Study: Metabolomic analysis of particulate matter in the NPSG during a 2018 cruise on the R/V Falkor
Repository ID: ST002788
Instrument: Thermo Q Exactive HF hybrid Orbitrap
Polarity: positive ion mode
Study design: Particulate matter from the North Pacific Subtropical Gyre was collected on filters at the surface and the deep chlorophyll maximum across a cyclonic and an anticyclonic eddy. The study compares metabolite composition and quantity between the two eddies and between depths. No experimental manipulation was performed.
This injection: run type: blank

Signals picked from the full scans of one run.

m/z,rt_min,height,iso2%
288.290,1.62,9.7e4,-
330.264,1.62,5.5e4,-
374.280,1.62,5.4e4,-
249.185,1.62,5.1e4,-
318.227,1.62,4.3e4,-
140.079,1.62,4.2e4,-
240.123,1.62,4.1e4,-
181.122,1.64,2.9e5,-
239.128,1.64,1.9e5,-
163.075,1.64,1.4e5,-
311.185,1.64,9.8e4,-
377.303,1.64,9.1e4,-
157.122,1.64,7.4e4,-
171.138,1.64,7.4e4,-
185.154,1.64,6.9e4,-
339.243,1.64,6.7e4,-
199.169,1.64,5.3e4,-
421.329,1.64,5.1e4,-
422.335,1.64,4.8e4,-
235.169,1.64,4.3e4,-
211.169,1.64,4.2e4,-
169.159,1.64,3.7e4,-
158.154,1.65,1.7e5,-
243.159,1.65,5.1e4,-
267.196,1.65,5.0e4,-
324.255,1.67,6.6e4,-
393.297,1.68,1.6e5,-
173.081,1.68,1.2e5,-
392.289,1.68,1.2e5,-
358.260,1.68,7.6e4,-
341.259,1.68,5.4e4,-
195.138,1.70,2.2e5,-
228.196,1.70,1.5e5,-
209.154,1.70,1.1e5,-
183.138,1.70,1.0e5,-
272.169,1.70,9.2e4,-
253.180,1.70,7.8e4,-
144.138,1.70,7.5e4,-
251.164,1.70,6.6e4,-
410.298,1.70,6.1e4,-
356.248,1.70,5.8e4,-
184.097,1.70,4.6e4,-
259.154,1.70,4.6e4,-
340.249,1.70,4.4e4,-
149.060,1.71,2.1e5,-
272.185,1.71,1.6e5,-
215.164,1.71,1.6e5,-
211.097,1.71,1.5e5,-
255.123,1.71,1.3e5,-
163.133,1.71,1.2e5,-
149.132,1.71,6.9e4,-
137.132,1.71,6.6e4,-
140.011,1.73,1.2e5,-
136.112,1.73,9.9e4,-
394.303,1.73,9.4e4,-
177.091,1.73,8.0e4,-
295.190,1.73,6.6e4,-
155.047,1.73,6.5e4,-
251.185,1.73,5.7e4,-
269.211,1.73,5.6e4,-
271.190,1.73,5.4e4,-
236.149,1.73,5.0e4,-
225.123,1.73,4.2e4,-
197.117,1.75,2.4e5,-
123.117,1.75,2.4e5,-
223.133,1.75,1.4e5,-
267.159,1.75,1.1e5,-
167.143,1.75,7.3e4,-
264.159,1.75,6.9e4,-
161.132,1.75,6.2e4,-
343.174,1.75,5.0e4,-
237.148,1.76,1.1e5,-
520.333,1.76,9.7e4,-
239.164,1.76,8.7e4,-
222.149,1.76,7.0e4,-
148.106,1.76,6.9e4,-
221.153,1.76,6.2e4,-
159.117,1.76,5.8e4,-
83.086,1.76,5.4e4,-
237.185,1.76,4.9e4,-
106.065,1.76,4.7e4,-
476.306,1.78,2.1e5,-
253.143,1.78,1.3e5,-
241.107,1.78,1.1e5,-
177.127,1.78,1.0e5,-
150.091,1.78,9.7e4,-
151.148,1.78,9.3e4,-
161.096,1.78,8.9e4,-
269.175,1.78,8.3e4,-
342.265,1.78,7.2e4,-
205.122,1.78,6.3e4,-
235.132,1.78,5.9e4,-
130.123,1.78,5.8e4,-
307.096,1.78,5.7e4,-
122.105,1.78,5.6e4,-
343.271,1.78,5.1e4,-
281.138,1.78,4.4e4,-
126.077,1.78,4.3e4,-
172.133,1.79,1.9e5,-
243.207,1.79,6.1e4,-
